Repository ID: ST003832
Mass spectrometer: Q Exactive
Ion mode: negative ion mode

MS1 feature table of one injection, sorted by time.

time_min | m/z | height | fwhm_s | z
8.08 | 333.028 | 1.3e5 | 7 | -
8.08 | 191.013 | 1.2e5 | 9 | -
8.08 | 276.042 | 1.1e5 | 11 | -
8.08 | 286.026 | 1.1e5 | 11 | -
8.08 | 321.028 | 1.0e5 | 10 | -
8.08 | 80.965 | 1.0e5 | 36 | -
8.08 | 149.034 | 9.5e4 | 43 | -
8.08 | 86.025 | 9.2e4 | 55 | -
8.08 | 372.039 | 8.9e4 | 10 | -
8.08 | 162.013 | 8.6e4 | 21 | -
8.08 | 349.023 | 8.1e4 | 9 | -
8.08 | 360.027 | 7.7e4 | 10 | -
8.08 | 190.950 | 7.5e4 | 9 | -
8.08 | 357.058 | 7.4e4 | 12 | -
8.08 | 172.002 | 7.4e4 | 7 | -
8.08 | 396.046 | 7.0e4 | 15 | -
8.08 | 564.961 | 6.7e4 | 12 | -
8.08 | 348.064 | 6.4e4 | 4 | -
8.08 | 411.061 | 6.2e4 | 15 | -
8.08 | 432.084 | 5.8e4 | 9 | -
8.08 | 413.075 | 5.7e4 | 6 | -
8.08 | 348.039 | 5.5e4 | 10 | -
8.08 | 415.020 | 5.5e4 | 6 | -
8.08 | 144.968 | 5.4e4 | 12 | -
8.08 | 343.013 | 5.0e4 | 10 | -
8.08 | 422.040 | 4.8e4 | 30 | -
8.08 | 311.052 | 4.6e4 | 7 | -
8.08 | 332.044 | 4.5e4 | 10 | -
8.08 | 397.943 | 4.3e4 | 7 | -
8.10 | 380.065 | 3.8e5 | 12 | 1
8.10 | 362.055 | 2.2e5 | 10 | -
8.10 | 379.069 | 1.3e5 | 6 | -
8.11 | 287.053 | 4.0e5 | 12 | -
8.11 | 399.938 | 3.8e5 | 13 | 1
8.11 | 343.053 | 3.1e5 | 10 | 1
8.11 | 403.557 | 2.9e5 | 12 | -
8.11 | 378.999 | 2.1e5 | 8 | -
8.11 | 164.981 | 1.6e5 | 13 | -
8.11 | 158.010 | 1.4e5 | 13 | -
8.11 | 573.956 | 1.0e5 | 12 | 1
8.11 | 302.053 | 9.5e4 | 7 | -
8.11 | 266.999 | 8.8e4 | 6 | -
8.11 | 397.009 | 8.2e4 | 10 | -
8.11 | 361.059 | 8.0e4 | 10 | -
8.11 | 391.054 | 5.8e4 | 13 | -
8.11 | 404.089 | 5.3e4 | 16 | -
8.11 | 383.066 | 4.8e4 | 7 | -
8.11 | 315.018 | 4.4e4 | 6 | -
8.12 | 351.039 | 4.0e5 | 15 | 1
8.12 | 349.059 | 2.7e5 | 33 | -
8.12 | 368.074 | 5.1e4 | 6 | -
8.13 | 350.055 | 4.2e5 | 12 | 1
8.13 | 310.050 | 2.7e5 | 9 | -
8.13 | 334.059 | 2.2e5 | 10 | 1
8.13 | 76.970 | 2.1e5 | 42 | -
8.13 | 359.024 | 1.7e5 | 9 | -
8.13 | 95.980 | 1.4e5 | 39 | -
8.13 | 176.017 | 1.2e5 | 12 | -
8.13 | 325.042 | 9.7e4 | 12 | -
8.13 | 365.054 | 9.2e4 | 9 | -
8.13 | 396.069 | 8.1e4 | 12 | -
8.13 | 270.947 | 7.9e4 | 10 | -
8.13 | 323.027 | 6.5e4 | 7 | -
8.13 | 263.041 | 5.1e4 | 19 | -
8.13 | 370.064 | 4.9e4 | 9 | -
8.13 | 262.029 | 4.6e4 | 4 | -
8.13 | 254.250 | 4.2e4 | 3 | -
8.15 | 405.086 | 1.9e5 | 15 | 1
8.15 | 333.064 | 8.1e4 | 7 | -
8.15 | 291.054 | 7.3e4 | 10 | -
8.15 | 373.063 | 3.9e5 | 9 | 1
8.15 | 356.056 | 3.6e5 | 9 | -
8.15 | 219.176 | 3.5e5 | 48 | -
8.15 | 248.047 | 2.9e5 | 6 | -
8.15 | 263.059 | 2.9e5 | 6 | 1
8.15 | 351.003 | 2.8e5 | 9 | -
8.15 | 337.059 | 2.5e5 | 6 | -
8.15 | 289.038 | 2.4e5 | 7 | -
8.15 | 277.057 | 2.2e5 | 13 | -
8.15 | 163.031 | 2.0e5 | 7 | -
8.15 | 331.029 | 1.8e5 | 7 | -
8.15 | 91.022 | 1.5e5 | 34 | -
8.15 | 441.051 | 1.4e5 | 6 | -
8.15 | 350.043 | 1.4e5 | 16 | -
8.15 | 297.047 | 1.3e5 | 7 | -
8.15 | 366.073 | 1.2e5 | 6 | -
8.15 | 343.030 | 1.2e5 | 34 | -
8.15 | 156.002 | 1.1e5 | 10 | -
8.15 | 188.021 | 1.1e5 | 19 | -
8.15 | 428.981 | 1.0e5 | 6 | -
8.15 | 303.054 | 7.3e4 | 7 | -
8.15 | 507.009 | 6.6e4 | 4 | -
8.15 | 336.063 | 6.5e4 | 6 | -
8.15 | 245.115 | 6.2e4 | 4 | -
8.15 | 294.084 | 5.8e4 | 6 | -
8.15 | 318.064 | 5.1e4 | 9 | -
8.15 | 397.063 | 5.0e4 | 3 | -
8.15 | 380.002 | 5.0e4 | 6 | -
8.15 | 420.119 | 5.0e4 | 15 | -
8.15 | 335.061 | 4.9e4 | 10 | -
8.15 | 342.022 | 4.9e4 | 14 | -
8.15 | 258.026 | 4.9e4 | 7 | -
8.17 | 339.075 | 4.1e5 | 9 | 1
8.17 | 239.004 | 1.3e5 | 7 | -
8.17 | 338.078 | 8.0e4 | 9 | -
8.17 | 272.944 | 7.6e4 | 12 | -
8.18 | 172.949 | 5.2e5 | 12 | -
8.18 | 315.034 | 1.2e5 | 10 | -
8.18 | 230.003 | 1.1e5 | 4 | -
8.18 | 374.114 | 9.0e4 | 12 | -
8.18 | 389.954 | 7.7e4 | 6 | -
8.18 | 329.063 | 7.3e4 | 18 | -
8.18 | 270.103 | 7.1e4 | 3 | -
8.20 | 112.988 | 5.0e5 | 7 | -
8.20 | 287.039 | 1.2e5 | 18 | -
8.20 | 227.202 | 1.1e5 | 13 | -
8.20 | 325.059 | 9.8e4 | 6 | -
8.20 | 609.076 | 8.6e4 | 4 | -
8.20 | 288.042 | 7.1e4 | 3 | -
8.23 | 101.005 | 5.0e5 | 7 | -
8.23 | 73.030 | 2.0e5 | 7 | -
8.23 | 423.075 | 2.0e5 | 4 | -
8.23 | 418.996 | 1.5e5 | 9 | -
8.23 | 86.001 | 1.2e5 | 10 | -
8.25 | 321.045 | 5.4e5 | 12 | -
8.25 | 469.030 | 5.2e5 | 9 | 1
8.25 | 487.040 | 3.9e5 | 10 | -
8.25 | 369.014 | 3.3e5 | 13 | -
8.25 | 332.993 | 2.3e5 | 4 | -
8.25 | 377.035 | 1.9e5 | 19 | -
8.25 | 297.010 | 1.6e5 | 3 | -
8.25 | 357.031 | 1.5e5 | 9 | -
8.25 | 361.959 | 1.5e5 | 10 | -
8.25 | 345.069 | 1.4e5 | 4 | -
8.25 | 347.026 | 1.3e5 | 4 | -
8.28 | 321.064 | 2.8e5 | 9 | -
8.28 | 309.054 | 2.5e5 | 3 | -
8.28 | 259.057 | 1.5e5 | 7 | -
8.28 | 326.074 | 1.3e5 | 12 | -
8.30 | 211.002 | 5.1e5 | 10 | -
8.30 | 308.068 | 5.0e5 | 11 | -
8.30 | 323.009 | 4.5e5 | 9 | -
8.30 | 346.119 | 3.5e5 | 9 | -
8.30 | 315.028 | 3.3e5 | 9 | -
8.30 | 349.040 | 3.2e5 | 16 | -
8.30 | 367.070 | 3.0e5 | 21 | -
8.30 | 409.081 | 2.5e5 | 9 | -
8.30 | 278.177 | 2.2e5 | 6 | -
8.30 | 277.933 | 2.1e5 | 4 | -
8.30 | 460.048 | 2.0e5 | 6 | -
8.30 | 318.084 | 1.9e5 | 6 | -
8.30 | 395.045 | 1.8e5 | 13 | -
8.30 | 278.186 | 1.7e5 | 7 | -
8.30 | 403.063 | 1.5e5 | 6 | -
8.32 | 328.061 | 3.9e5 | 17 | -
8.32 | 505.051 | 6.9e4 | 12 | -
8.32 | 293.037 | 4.6e4 | 10 | -
8.35 | 296.017 | 2.6e5 | 12 | -
8.35 | 433.058 | 7.5e4 | 6 | -
8.35 | 392.065 | 5.6e4 | 15 | -
8.35 | 541.064 | 5.1e4 | 9 | -
8.35 | 279.074 | 5.9e5 | 11 | -
8.35 | 133.015 | 5.4e5 | 15 | -
8.35 | 72.993 | 5.0e5 | 19 | -
8.35 | 278.042 | 3.1e5 | 7 | -
8.35 | 344.084 | 1.9e5 | 4 | -
8.35 | 337.019 | 1.9e5 | 3 | -
8.35 | 295.031 | 1.9e5 | 3 | -
8.35 | 437.073 | 1.8e5 | 6 | -
8.35 | 309.024 | 1.8e5 | 10 | -
8.35 | 392.002 | 1.8e5 | 4 | -
8.35 | 488.042 | 1.7e5 | 4 | -
8.38 | 367.051 | 2.0e5 | 4 | -
8.38 | 319.049 | 1.9e5 | 4 | -
8.40 | 315.058 | 6.0e5 | 11 | -
8.40 | 278.929 | 5.5e5 | 6 | -
8.40 | 148.034 | 4.4e5 | 13 | -
8.40 | 112.988 | 3.7e5 | 7 | -
8.40 | 423.040 | 2.9e5 | 4 | -
8.40 | 347.063 | 2.4e5 | 13 | -
8.40 | 429.075 | 2.2e5 | 12 | -
8.40 | 381.032 | 1.6e5 | 4 | -
8.42 | 217.036 | 3.3e5 | 12 | -
8.42 | 127.999 | 3.1e5 | 7 | -
8.42 | 192.989 | 3.0e5 | 9 | -
8.42 | 226.939 | 2.8e5 | 6 | -
8.42 | 335.027 | 1.8e5 | 6 | -
8.42 | 279.029 | 1.5e5 | 16 | -
8.42 | 405.085 | 1.2e5 | 4 | -
8.42 | 229.997 | 1.1e5 | 4 | -
8.42 | 293.176 | 1.1e5 | 3 | -
8.44 | 316.061 | 4.2e4 | 9 | -
8.45 | 158.994 | 5.2e5 | 22 | -
8.45 | 441.035 | 5.1e5 | 6 | 1
8.45 | 224.941 | 3.4e5 | 3 | -
8.45 | 303.034 | 3.1e5 | 6 | -
8.45 | 210.034 | 2.8e5 | 9 | -
8.45 | 317.016 | 2.3e5 | 9 | -
8.45 | 311.062 | 1.4e5 | 4 | -
8.45 | 249.043 | 1.3e5 | 9 | -
8.45 | 278.078 | 1.3e5 | 4 | -
8.45 | 350.042 | 1.2e5 | 7 | -
8.45 | 329.015 | 1.2e5 | 4 | -
8.45 | 239.004 | 1.1e5 | 4 | -
8.47 | 297.047 | 1.4e5 | 10 | -
8.47 | 338.046 | 6.0e5 | 18 | -
8.47 | 283.056 | 5.5e5 | 7 | -
8.47 | 305.016 | 5.1e5 | 9 | 1
8.47 | 310.050 | 4.4e5 | 6 | -
8.47 | 112.988 | 3.8e5 | 6 | -
8.47 | 246.058 | 3.1e5 | 3 | -
8.47 | 73.029 | 2.5e5 | 13 | -
8.47 | 358.016 | 1.6e5 | 13 | -
8.47 | 319.008 | 1.3e5 | 4 | -
8.47 | 279.185 | 1.1e5 | 6 | -
8.47 | 277.146 | 1.0e5 | 4 | -
8.50 | 312.010 | 1.4e5 | 4 | -
8.50 | 376.027 | 1.3e5 | 10 | -
8.50 | 331.068 | 1.0e5 | 6 | -
8.50 | 304.037 | 9.2e4 | 4 | -
8.50 | 374.053 | 8.7e4 | 4 | -
8.52 | 395.045 | 1.6e5 | 4 | -
8.52 | 227.017 | 1.6e5 | 4 | -
8.52 | 238.979 | 1.5e5 | 6 | -
8.52 | 367.053 | 1.4e5 | 4 | -
8.52 | 427.055 | 1.2e5 | 4 | -
8.52 | 362.043 | 1.1e5 | 10 | -
8.52 | 290.089 | 1.0e5 | 4 | -
8.55 | 216.994 | 5.9e5 | 12 | -
8.55 | 244.023 | 4.6e5 | 18 | -
8.55 | 202.973 | 4.4e5 | 9 | -
8.55 | 196.986 | 4.2e5 | 12 | -
8.55 | 152.996 | 4.1e5 | 18 | -
8.55 | 322.047 | 3.9e5 | 10 | -
8.55 | 160.842 | 3.8e5 | 9 | -
8.55 | 305.033 | 2.7e5 | 4 | -
8.55 | 345.028 | 2.7e5 | 9 | -
8.55 | 222.992 | 2.1e5 | 4 | 1
8.55 | 271.877 | 1.9e5 | 7 | -
8.55 | 310.068 | 1.2e5 | 4 | -
8.55 | 379.033 | 1.2e5 | 4 | -
8.55 | 402.108 | 1.2e5 | 4 | -
8.55 | 285.025 | 1.1e5 | 4 | -
8.55 | 411.060 | 1.0e5 | 4 | -
8.55 | 393.049 | 9.9e4 | 4 | -
8.55 | 297.024 | 9.6e4 | 15 | 1
8.55 | 301.036 | 8.5e4 | 3 | -
8.57 | 299.022 | 1.6e5 | 9 | 1
8.57 | 343.030 | 1.1e5 | 7 | -
8.57 | 245.079 | 4.3e4 | 15 | -
8.57 | 86.001 | 3.3e5 | 10 | -
8.57 | 249.026 | 3.1e5 | 12 | -
8.57 | 269.880 | 2.6e5 | 7 | -
8.57 | 129.056 | 2.5e5 | 13 | -
8.57 | 246.020 | 2.3e5 | 11 | -
8.57 | 88.012 | 1.5e5 | 10 | -
8.57 | 247.047 | 1.4e5 | 4 | -
8.57 | 374.054 | 1.2e5 | 4 | -
8.60 | 390.037 | 3.9e5 | 15 | -
8.60 | 134.046 | 3.5e5 | 16 | -
8.60 | 371.048 | 3.2e5 | 13 | -
8.60 | 114.020 | 2.4e5 | 6 | -
8.60 | 215.033 | 2.2e5 | 18 | -
8.60 | 362.054 | 2.1e5 | 17 | -
8.60 | 324.047 | 1.8e5 | 7 | -
8.60 | 344.032 | 1.4e5 | 7 | -
8.60 | 594.114 | 1.3e5 | 7 | -
8.60 | 357.032 | 1.0e5 | 4 | -
8.60 | 564.960 | 1.0e5 | 4 | -
8.60 | 339.047 | 9.8e4 | 19 | -
8.60 | 407.029 | 9.8e4 | 4 | -
8.60 | 234.062 | 9.3e4 | 4 | -
8.60 | 348.057 | 8.9e4 | 4 | -
8.60 | 311.052 | 8.7e4 | 4 | -
8.62 | 336.047 | 4.8e5 | 25 | -
8.62 | 145.024 | 6.0e5 | 9 | -
8.62 | 206.031 | 5.7e5 | 43 | -
8.62 | 130.023 | 5.6e5 | 47 | -
8.62 | 307.032 | 3.0e5 | 14 | -
8.62 | 356.056 | 2.4e5 | 9 | 1
8.62 | 116.035 | 2.1e5 | 16 | -
8.62 | 297.047 | 1.8e5 | 9 | -
8.62 | 398.059 | 1.6e5 | 10 | -
8.62 | 437.076 | 1.1e5 | 4 | -
8.65 | 350.055 | 3.5e5 | 24 | -
8.65 | 319.032 | 2.8e5 | 33 | -
8.65 | 160.025 | 2.3e5 | 10 | -
8.65 | 316.037 | 1.9e5 | 22 | -
8.65 | 325.042 | 1.7e5 | 10 | -
8.65 | 162.013 | 1.5e5 | 16 | -
8.65 | 278.934 | 1.5e5 | 6 | -
8.65 | 291.053 | 1.0e5 | 3 | -
8.65 | 261.025 | 8.5e4 | 9 | -
8.65 | 359.025 | 7.9e4 | 22 | -
8.65 | 361.040 | 7.5e4 | 6 | -
8.65 | 305.856 | 6.9e4 | 4 | -
8.65 | 226.939 | 6.7e4 | 4 | -
8.65 | 515.090 | 5.8e4 | 25 | -
8.67 | 275.041 | 3.9e5 | 42 | -
8.67 | 154.062 | 3.7e5 | 19 | -
8.67 | 318.065 | 2.9e5 | 22 | 1
8.67 | 123.062 | 2.9e5 | 12 | -
8.67 | 246.026 | 2.4e5 | 9 | -
8.67 | 74.025 | 1.9e5 | 31 | -
8.67 | 249.043 | 1.3e5 | 7 | -
8.67 | 405.030 | 1.2e5 | 15 | -
8.67 | 138.020 | 1.2e5 | 15 | -
8.67 | 318.036 | 1.1e5 | 6 | -
8.67 | 173.070 | 1.0e5 | 6 | -
8.67 | 408.096 | 1.0e5 | 13 | -
8.67 | 287.039 | 9.8e4 | 4 | -
8.67 | 331.030 | 9.7e4 | 6 | -
8.67 | 418.998 | 7.6e4 | 3 | -
8.67 | 395.046 | 7.4e4 | 4 | -
8.67 | 315.020 | 7.3e4 | 4 | -
8.67 | 378.998 | 6.3e4 | 4 | -
8.69 | 279.176 | 2.4e5 | 16 | -
8.69 | 402.118 | 1.9e5 | 12 | -
8.69 | 231.051 | 1.4e5 | 10 | -
8.69 | 353.037 | 1.1e5 | 13 | -
8.69 | 279.079 | 4.2e4 | 15 | -
8.69 | 88.004 | 5.7e5 | 50 | -
8.69 | 179.020 | 2.7e5 | 18 | -
8.69 | 101.005 | 2.5e5 | 9 | -
8.69 | 135.039 | 2.1e5 | 9 | -
8.69 | 295.013 | 2.1e5 | 6 | -
8.69 | 192.989 | 2.0e5 | 9 | -
8.69 | 321.028 | 2.0e5 | 27 | -
8.69 | 293.050 | 1.7e5 | 9 | -
8.69 | 142.051 | 1.6e5 | 33 | -
8.69 | 367.016 | 1.4e5 | 7 | -
8.69 | 143.108 | 1.3e5 | 27 | -
8.69 | 323.009 | 1.1e5 | 6 | -
8.69 | 230.003 | 8.2e4 | 4 | -
8.69 | 336.058 | 8.1e4 | 6 | -
8.69 | 424.063 | 7.7e4 | 6 | -
8.69 | 230.987 | 7.0e4 | 6 | -
8.69 | 279.029 | 6.9e4 | 9 | -
8.69 | 278.042 | 6.4e4 | 12 | -
8.69 | 278.179 | 6.2e4 | 6 | -
8.69 | 237.004 | 6.2e4 | 6 | -
8.69 | 420.041 | 5.5e4 | 3 | -
8.71 | 278.071 | 5.1e4 | 7 | -
8.71 | 431.051 | 4.5e4 | 7 | -
8.72 | 242.080 | 5.5e5 | 13 | -
8.72 | 163.074 | 5.3e5 | 18 | -
8.72 | 308.099 | 4.6e5 | 12 | -
8.72 | 323.063 | 4.0e5 | 25 | -
8.72 | 248.974 | 2.6e5 | 37 | -
8.72 | 233.031 | 2.6e5 | 3 | -
8.72 | 145.030 | 2.4e5 | 6 | -
8.72 | 391.002 | 2.0e5 | 11 | 1
8.72 | 135.013 | 2.0e5 | 6 | -
8.72 | 278.927 | 1.9e5 | 4 | -
8.72 | 172.026 | 1.6e5 | 25 | -
8.72 | 239.004 | 1.4e5 | 8 | -
8.72 | 341.020 | 1.3e5 | 9 | -
8.72 | 364.107 | 1.2e5 | 13 | -
8.72 | 343.053 | 1.2e5 | 10 | -
8.72 | 500.126 | 1.1e5 | 5 | -
8.72 | 351.004 | 9.0e4 | 10 | -
8.72 | 141.031 | 8.6e4 | 9 | -
8.72 | 357.032 | 8.4e4 | 12 | -
8.72 | 279.182 | 8.4e4 | 6 | -
8.72 | 405.087 | 7.9e4 | 27 | -
8.72 | 227.016 | 7.7e4 | 4 | -
8.72 | 279.005 | 7.4e4 | 4 | -
8.72 | 317.069 | 7.0e4 | 18 | -
8.72 | 333.028 | 6.5e4 | 10 | -
8.72 | 226.939 | 6.1e4 | 3 | -
8.72 | 393.038 | 5.3e4 | 13 | -
8.72 | 364.119 | 5.1e4 | 10 | -
8.72 | 322.060 | 5.1e4 | 7 | -
8.72 | 372.051 | 5.1e4 | 7 | -
8.72 | 387.025 | 5.0e4 | 12 | -
8.72 | 326.073 | 4.9e4 | 4 | -
8.72 | 279.012 | 4.6e4 | 6 | -
8.72 | 245.959 | 4.3e4 | 3 | -
8.74 | 354.058 | 3.0e5 | 25 | -
8.74 | 361.071 | 7.0e4 | 10 | -
8.74 | 201.052 | 3.6e5 | 16 | -
8.74 | 392.134 | 2.7e5 | 7 | -
8.74 | 100.004 | 1.8e5 | 28 | -
8.74 | 278.935 | 6.7e4 | 6 | -
8.74 | 394.082 | 5.0e4 | 4 | -
8.74 | 274.058 | 4.7e4 | 4 | -
8.74 | 269.054 | 4.5e4 | 3 | -
8.74 | 612.158 | 4.3e4 | 6 | -
8.77 | 144.968 | 5.3e5 | 6 | -
8.77 | 448.123 | 2.6e5 | 15 | 1
8.77 | 256.096 | 2.3e5 | 9 | -
8.77 | 369.014 | 1.7e5 | 18 | 1
8.77 | 145.033 | 1.5e5 | 7 | -
8.77 | 235.027 | 1.3e5 | 17 | -
8.77 | 179.057 | 1.2e5 | 15 | -
8.77 | 466.134 | 1.2e5 | 15 | -
8.77 | 345.076 | 1.0e5 | 9 | -
8.77 | 401.110 | 7.9e4 | 10 | -
8.77 | 181.995 | 7.7e4 | 6 | -
8.77 | 332.044 | 6.9e4 | 13 | -
